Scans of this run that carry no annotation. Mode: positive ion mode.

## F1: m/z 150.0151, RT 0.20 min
68.983 39
82.014 18
86.993 83
96.988 25
100.023 23
105.003 100
110.009 45
123.014 36
128.018 87
146.029 24

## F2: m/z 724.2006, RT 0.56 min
127.032 30
167.033 42
186.105 5
289.073 4
518.160 9
621.137 6
680.212 100
681.215 36
682.215 10
724.203 5

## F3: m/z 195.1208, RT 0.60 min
93.068 4
96.045 5
117.068 5
118.064 9
119.071 12
132.080 13
133.086 4
134.095 100
135.096 7
161.107 8

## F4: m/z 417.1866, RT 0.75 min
148.111 100
149.114 10
163.038 7
164.042 8
175.123 15
176.106 25
315.134 8
345.141 7
363.155 8
381.166 9

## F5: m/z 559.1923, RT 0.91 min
144.080 2
146.059 11
159.091 3
188.070 100
189.073 13
205.097 27
206.099 3

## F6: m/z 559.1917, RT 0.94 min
144.080 2
146.059 11
159.091 3
188.070 100
189.073 12
205.097 27
206.099 3

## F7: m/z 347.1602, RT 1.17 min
121.064 10
137.060 8
144.076 6
146.060 7
188.074 6
222.113 8
226.082 8
261.124 19
264.136 6
347.160 100

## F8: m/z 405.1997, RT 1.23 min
137.058 11
269.148 100
270.152 15

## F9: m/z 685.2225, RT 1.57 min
139.038 13
144.080 100
145.081 7
167.034 11
171.091 3
217.096 85
218.099 10
223.060 5
307.081 86
308.084 19

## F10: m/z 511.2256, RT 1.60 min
123.044 2
144.079 100
145.083 13
151.073 6
167.034 10
188.072 2
217.096 55
218.099 11
222.111 5
509.178 3

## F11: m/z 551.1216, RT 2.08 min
135.043 7
145.027 6
163.038 100
164.043 11
231.017 5
255.017 5
273.026 7
393.048 7
411.057 17
429.068 17

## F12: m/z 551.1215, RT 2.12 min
135.043 7
145.027 6
163.037 100
164.040 9
231.015 6
249.027 5
273.026 9
393.047 7
411.058 16
429.067 14

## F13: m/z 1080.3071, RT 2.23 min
163.037 100
164.041 10
355.101 33
356.104 6
374.073 4
377.083 42
378.085 4
551.121 5
551.621 3
747.138 5

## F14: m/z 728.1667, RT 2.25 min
163.037 100
164.041 11
355.100 21
356.103 4
377.083 59
378.086 7

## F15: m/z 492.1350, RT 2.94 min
83.046 3
111.042 3
119.047 3
129.053 3
147.042 100
148.046 10
165.051 2
169.046 2
293.099 28
294.103 4

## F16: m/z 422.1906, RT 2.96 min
112.109 15
123.041 43
147.041 13
165.053 15
222.110 100
223.113 16
251.067 13
293.184 24
295.056 26
307.059 30

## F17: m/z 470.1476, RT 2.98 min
84.043 33
130.048 100
147.043 45
163.037 51
177.031 22
208.057 56
220.094 34
222.069 25
238.071 22
336.072 22

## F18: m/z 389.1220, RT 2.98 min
84.044 47
130.048 100
177.031 22
213.997 46
222.067 23
238.087 39
241.033 58
253.033 56
270.058 42
355.075 54

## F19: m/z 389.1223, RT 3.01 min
84.043 67
130.048 100
199.070 17
213.996 43
222.068 25
238.087 34
241.032 67
253.032 54
270.059 36
355.074 47

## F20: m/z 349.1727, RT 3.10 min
112.109 6
123.041 25
136.073 6
163.036 5
165.052 10
167.031 100
168.036 6
222.110 60
223.115 7
293.182 19

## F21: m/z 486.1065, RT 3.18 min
147.042 14
177.049 3
271.045 5
277.034 3
295.042 4
302.039 6
303.048 5
317.062 100
318.065 17
321.062 4

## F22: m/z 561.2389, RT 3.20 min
147.042 8
269.147 24
270.150 4
317.063 4
379.180 3
397.187 3
415.205 12
416.202 3
559.227 10
561.239 100

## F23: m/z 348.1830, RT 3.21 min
112.110 5
123.042 100
124.044 6
129.137 4
137.059 4
165.054 9
202.107 4
222.110 62
223.118 5
293.184 25

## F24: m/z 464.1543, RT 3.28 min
103.052 11
131.047 100
132.050 9
147.042 3
163.073 26
164.076 4
317.060 3

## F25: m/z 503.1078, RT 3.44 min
135.116 8
147.042 25
167.032 100
211.166 9
219.015 13
237.022 9
259.009 8
385.039 8
403.052 12
501.220 12

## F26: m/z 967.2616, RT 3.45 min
147.042 66
148.045 7
167.031 39
185.042 34
213.089 4
231.098 4
275.088 6
293.099 100
294.102 18
317.060 4

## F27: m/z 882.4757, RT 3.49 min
147.042 4
293.099 4
317.062 2
866.480 1
880.458 2
882.475 100

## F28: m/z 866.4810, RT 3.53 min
129.100 1
185.163 1
863.969 1
866.480 100

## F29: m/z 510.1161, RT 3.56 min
119.047 11
147.041 100
148.044 13
203.019 18
219.013 26
237.024 16
257.031 18
261.072 19
289.067 44
507.079 13

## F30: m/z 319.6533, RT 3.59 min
123.042 100
124.045 5
137.056 5
165.053 11
222.110 32
223.112 4
236.125 5
293.181 2

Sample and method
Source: Solanum tuberosum
Acquired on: maXis
Study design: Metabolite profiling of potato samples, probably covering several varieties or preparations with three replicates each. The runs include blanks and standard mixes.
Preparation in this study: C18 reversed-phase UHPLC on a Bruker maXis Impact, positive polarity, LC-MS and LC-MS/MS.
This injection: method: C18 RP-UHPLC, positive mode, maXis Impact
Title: Food potato 2018
Keywords: Food, potato
